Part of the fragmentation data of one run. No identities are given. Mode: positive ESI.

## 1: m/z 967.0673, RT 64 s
S (>33%) | 922.0063
M (8-33%) | 666.3039, 685.2576, 720.1915, 921.9207, 922.1314, 923.0130, 923.9975
W (<8%) | 117.1543, 247.0990, 274.0469, 301.0978, 412.1298, 451.3326, 509.2236, 613.1227, 711.3687, 821.4523

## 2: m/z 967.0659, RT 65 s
S (>33%) | 922.0107
M (8-33%) | 117.1004, 200.0344, 280.1019, 311.1662, 518.2661, 569.2162, 683.8428, 706.1823, 753.2851, 756.2614, 813.0135, 838.1436, 871.2319, 886.4176, 922.1680, 923.0038, 924.0283

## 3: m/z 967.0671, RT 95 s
S (>33%) | 922.0044
M (8-33%) | 168.0699, 195.1030, 223.1373, 237.1063, 237.1798, 463.7997, 530.7996, 566.3226, 591.2318, 610.1832, 613.2412, 650.6398, 687.2941, 779.6454, 807.1528, 922.1187, 923.0101

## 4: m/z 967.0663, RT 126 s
S (>33%) | 922.0123
M (8-33%) | 175.1159, 243.0447, 252.0485, 348.1497, 401.1674, 667.8967, 696.3558, 703.3604, 724.7128, 743.6284, 765.7880, 804.3494, 871.8204, 907.9789, 923.0142, 923.0330, 947.4462

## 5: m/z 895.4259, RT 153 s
S (>33%) | 895.4265
M (8-33%) | 155.0836, 331.1687, 341.1919, 380.2029, 437.7409, 438.2405, 516.2437, 565.2657, 652.3033, 653.3214, 741.3556, 878.4091
W (<8%) | 275.1176, 548.3358, 653.2842, 686.1064, 877.4127

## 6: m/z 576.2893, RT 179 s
S (>33%) | 126.0587, 127.0882, 155.0798, 203.1004, 215.1404, 225.0896, 252.1354, 403.2157, 451.7546, 500.2693, 500.7605, 576.2922
M (8-33%) | 110.0724, 129.1007, 244.1363, 321.1760, 348.1642, 573.8123

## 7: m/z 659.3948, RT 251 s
S (>33%) | 229.1165, 314.2081, 427.2912, 659.3973
M (8-33%) | 86.0960, 201.1232, 215.1469, 230.1217, 269.1854, 272.1698, 315.2102, 346.1964, 415.2540, 428.2959, 458.2378, 459.2829, 473.2457, 542.3217

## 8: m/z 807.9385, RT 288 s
S (>33%) | 229.1551
M (8-33%) | 120.0829, 129.0676, 187.1529, 201.1266, 221.0892, 230.1542, 343.2152, 399.2551, 406.2270, 532.7749, 539.7395, 587.2505, 608.2546, 632.3340, 636.1536, 639.8742, 709.3235

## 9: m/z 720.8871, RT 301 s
S (>33%) | 229.1547
M (8-33%) | 120.0826, 159.0885, 174.0965, 215.1459, 230.1556, 231.2265, 253.2204, 415.2068, 479.2520, 528.2517, 571.2815, 606.2172, 607.9315, 609.3242, 618.5048, 627.3606, 687.8936

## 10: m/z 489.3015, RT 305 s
S (>33%) | 413.2666, 489.3036
M (8-33%) | 414.2656, 470.2886, 471.2918
W (<8%) | 86.0992, 173.0987, 187.0741, 250.1017, 253.1255, 280.1653, 295.2183, 299.1234, 388.1946, 415.2661, 418.0062, 430.7824, 441.2655

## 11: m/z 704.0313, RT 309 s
S (>33%) | 275.0397
M (8-33%) | 86.0956, 120.0819, 173.1301, 202.0817, 203.0870, 225.0955, 253.1256, 276.0405, 277.0353, 281.1845, 288.2891, 292.0728, 339.2938, 347.0858, 415.2075, 449.2320, 571.8996

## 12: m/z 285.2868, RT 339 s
S (>33%) | 95.0849, 240.2336, 270.2798
M (8-33%) | 66.0363, 79.0305, 88.0784, 102.0957, 105.9342, 106.0882, 149.0695, 154.0715, 176.9011, 197.1016, 226.2480, 244.2621, 251.1339, 268.2665, 269.0419

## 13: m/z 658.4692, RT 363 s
S (>33%) | 244.2637
M (8-33%) | 227.1820, 245.2690, 246.2698, 279.1782, 600.3149
W (<8%) | 238.8329, 241.1023, 289.6810, 294.1846, 304.2889, 343.1310, 345.2256, 398.2185, 404.1149, 437.2112, 483.2556, 493.2701

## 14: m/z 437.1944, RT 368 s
S (>33%) | 437.1922
M (8-33%) | 84.0488, 120.0792, 140.0670, 149.0695, 197.1854, 202.1542, 212.1035, 219.1408, 240.0662, 260.1279, 265.1922, 303.1160, 310.2694, 315.1626, 355.2621, 393.2437, 435.2415

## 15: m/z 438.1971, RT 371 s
S (>33%) | 438.1982
M (8-33%) | 114.0915, 116.1411, 153.0716, 156.9372, 162.9605, 185.0110, 189.1737, 203.1136, 252.1590, 299.2626, 303.1255, 317.1987, 321.1335, 340.2833, 351.2386, 369.2782, 422.4156

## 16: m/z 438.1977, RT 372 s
S (>33%) | 303.1207, 438.1971
M (8-33%) | 85.0688, 95.0849, 121.0658, 128.0693, 149.0210, 177.1233, 208.0785, 208.1302, 217.9302, 227.0262, 228.1748, 269.1073, 286.9537, 302.7042, 304.1271, 435.3661

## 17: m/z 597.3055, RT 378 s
S (>33%) | 337.2744
M (8-33%) | 95.0842, 130.1087, 140.0661, 173.0219, 175.1474, 189.0835, 263.2393, 272.2981, 282.0319, 283.0175, 284.2998, 295.1711, 307.1263, 309.2516, 338.2759, 339.2891, 491.2325

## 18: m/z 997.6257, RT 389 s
S (>33%) | 184.0749, 496.3373, 520.3405, 521.3431
M (8-33%) | 337.2805, 354.4271, 477.2698, 478.2904, 480.3029, 482.3152, 497.3435, 498.3539, 521.4002, 522.3495, 524.2746, 542.3181, 543.3209, 544.3639

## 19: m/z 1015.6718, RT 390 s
S (>33%) | 184.0746, 496.3395, 520.3388
M (8-33%) | 185.0781, 478.3436, 497.3404, 499.3412, 518.3223, 521.3414, 522.3569, 542.3210, 1015.6743
W (<8%) | 104.1067, 494.3310, 495.3362, 502.3314, 523.3503, 534.3431

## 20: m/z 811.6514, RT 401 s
S (>33%) | 184.0743, 496.3398
M (8-33%) | 485.2718, 497.3413, 498.3385, 518.3190, 519.3245, 544.3365
W (<8%) | 59.9388, 86.0978, 146.9799, 168.0647, 258.1152, 282.2855, 339.2915, 378.1752, 478.3278, 496.4448

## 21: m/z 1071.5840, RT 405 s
S (>33%) | 546.2817, 547.2849
M (8-33%) | 104.1079, 184.0759, 207.9983, 339.2907, 496.3407, 522.3541, 523.3572, 524.2964, 544.3398, 545.3436, 546.3542, 547.3588, 548.2986
W (<8%) | 340.2939, 363.2944, 526.2983

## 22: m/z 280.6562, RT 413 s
S (>33%) | 149.0235
M (8-33%) | 108.0831, 110.9769, 119.0901, 122.0344, 124.9970, 135.9247, 136.9279, 150.0307, 154.9487, 162.1013, 168.0316, 174.1097, 189.0915, 208.0010, 218.0035, 224.0885, 240.0288

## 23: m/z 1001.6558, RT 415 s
S (>33%) | 522.3547
M (8-33%) | 184.0721, 480.3072, 523.3585
W (<8%) | 104.1064, 283.1231, 339.2881, 343.1917, 481.3139, 504.3404, 518.3202, 522.4385, 524.3618, 524.4081, 544.3332

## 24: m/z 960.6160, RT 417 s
S (>33%) | 480.3095, 481.3119, 522.3571
M (8-33%) | 104.1069, 184.0732, 339.2896, 438.2977, 462.2990, 482.3616, 523.3604
W (<8%) | 216.0617, 340.2900, 463.3012, 482.3095, 483.3650, 504.3381, 524.2766, 544.3350

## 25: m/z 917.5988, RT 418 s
S (>33%) | 104.1066, 129.1040, 339.2905, 438.3006, 480.3128, 481.3127, 501.2446, 522.3575, 523.3629, 544.3363, 545.3395
M (8-33%) | 340.2921, 439.3030, 482.3512, 485.2723, 546.3474, 560.3221, 731.3636

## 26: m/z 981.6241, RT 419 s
S (>33%) | 522.3546, 544.3392, 545.3426
M (8-33%) | 104.1071, 184.0767, 205.0788, 292.1018, 438.3120, 485.2771, 506.2951, 523.3551, 546.3658, 547.9409, 548.3604, 570.3466, 595.3916, 661.6183, 978.5908

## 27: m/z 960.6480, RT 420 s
S (>33%) | 522.3541
M (8-33%) | 104.1083, 371.2494, 480.3051, 506.3489, 523.3574, 544.3406, 545.3379
W (<8%) | 105.1114, 522.4438, 522.4886, 523.4887, 524.3610, 545.5007, 546.3204, 593.8210, 606.3060, 791.3958

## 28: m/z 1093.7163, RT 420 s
S (>33%) | 184.0720, 522.3551, 544.3372
M (8-33%) | 396.2773, 397.1364, 482.3559, 503.2938, 523.3583, 530.3376, 534.2956, 545.3415, 568.3023, 572.3724, 575.3897, 588.6735, 756.5635, 980.4384, 1093.7133

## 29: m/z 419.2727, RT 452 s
S (>33%) | 419.2773
M (8-33%) | 98.9848, 155.0110, 184.0811, 293.1404
W (<8%) | 81.0688, 95.0850, 107.0792, 109.0983, 112.0476, 113.1000, 134.1071, 137.0629, 160.9899, 215.1457, 229.1189, 250.1461, 289.2078

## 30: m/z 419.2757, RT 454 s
S (>33%) | 419.2769
M (8-33%) | 98.9885, 111.0419, 135.0803, 142.0590, 294.1371
W (<8%) | 84.0817, 91.0523, 95.0859, 97.1018, 116.0726, 135.9643, 172.9577, 181.1569, 295.0002, 333.1622, 334.1801, 355.2326

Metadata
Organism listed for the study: Pseudomonas aeruginosa group
Mass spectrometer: maXis
Sample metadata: health: cystic fibrosis; material: sputum (uncultured)
Data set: WinCF pH Experiments
Accession: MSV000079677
